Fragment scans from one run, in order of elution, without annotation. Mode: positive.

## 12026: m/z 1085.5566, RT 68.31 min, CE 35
[
(583.4459, 0.537)
(629.6479, 0.365)
(692.4683, 0.346)
(725.3652, 0.408)
(808.3794, 0.431)
(849.0690, 0.862)
(906.1521, 1.000)
(910.1428, 0.455)
(966.6073, 0.868)
(1000.1691, 0.229)
(1002.8196, 0.395)
(1031.2926, 0.229)
(1036.8638, 0.537)
(1067.9042, 0.774)
]

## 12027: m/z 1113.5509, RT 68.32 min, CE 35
[
(539.8760, 0.521)
(1023.6427, 1.000)
]

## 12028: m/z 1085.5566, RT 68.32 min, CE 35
[
(786.2176, 1.000)
]

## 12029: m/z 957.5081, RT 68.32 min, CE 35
[
(421.5502, 1.000)
(439.5158, 0.483)
(579.6825, 0.209)
(879.4730, 0.113)
]

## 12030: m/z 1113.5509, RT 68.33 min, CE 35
[
(516.8862, 1.000)
(523.4442, 0.617)
(731.0559, 0.203)
]

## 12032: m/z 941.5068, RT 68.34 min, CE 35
[
(262.0311, 0.207)
(456.3674, 0.548)
(517.7720, 0.226)
(597.3520, 1.000)
(615.3051, 0.512)
(633.2560, 0.304)
(707.1229, 0.839)
(776.8890, 0.517)
(794.9713, 0.167)
(898.1774, 0.475)
]

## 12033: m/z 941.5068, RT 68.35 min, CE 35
[
(421.3241, 0.097)
(439.2161, 0.371)
(456.9012, 0.060)
(579.4352, 0.040)
(597.2943, 0.560)
(598.3837, 0.030)
(603.1496, 0.126)
(614.4460, 0.045)
(615.0809, 0.332)
(632.4402, 0.022)
(633.1043, 0.077)
(760.9044, 0.050)
(779.0220, 0.084)
(795.1605, 1.000)
(923.1025, 0.020)
]

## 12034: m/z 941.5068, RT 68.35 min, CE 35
[
(256.0993, 0.608)
(585.7372, 0.705)
(603.0460, 1.000)
(773.7422, 0.317)
]

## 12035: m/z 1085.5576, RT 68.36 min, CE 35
[
(321.3475, 1.000)
(744.9233, 0.472)
(924.0525, 0.511)
]

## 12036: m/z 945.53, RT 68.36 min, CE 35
[
(290.8019, 0.178)
(441.2466, 1.000)
(517.3895, 0.476)
(576.5138, 0.619)
(582.2600, 0.332)
(599.4022, 0.231)
(611.2992, 0.660)
(623.2719, 0.544)
(927.8174, 0.338)
]

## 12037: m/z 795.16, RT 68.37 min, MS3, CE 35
[
(439.0751, 1.000)
(457.4166, 0.108)
(597.2795, 0.332)
]

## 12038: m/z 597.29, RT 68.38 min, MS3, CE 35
[
(200.9645, 0.099)
(227.1132, 0.108)
(241.0631, 0.056)
(245.6190, 0.184)
(251.2961, 0.064)
(253.2014, 0.090)
(259.4274, 0.065)
(267.2614, 0.134)
(271.2790, 0.203)
(285.1915, 0.056)
(287.3686, 0.062)
(291.1791, 0.065)
(293.2937, 0.082)
(311.2907, 0.188)
(323.3171, 0.061)
(325.2615, 0.125)
(333.5380, 0.063)
(365.2186, 0.146)
(379.3661, 0.083)
(381.2264, 0.156)
(391.0135, 0.071)
(393.5229, 0.051)
(403.0872, 0.105)
(405.3579, 0.117)
(419.4090, 0.224)
(421.3735, 0.847)
(431.4366, 0.133)
(437.3245, 0.058)
(439.4706, 0.352)
(487.3772, 0.050)
(504.5656, 0.102)
(533.2153, 0.080)
(543.3989, 0.145)
(549.4947, 0.093)
(553.1360, 0.068)
(579.3652, 1.000)
]

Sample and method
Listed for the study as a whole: food metagenome, blank sample
Mass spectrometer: LTQ-FT (Thermo Fisher Scientific)
This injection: organism: food metagenome; food: Tofu
Data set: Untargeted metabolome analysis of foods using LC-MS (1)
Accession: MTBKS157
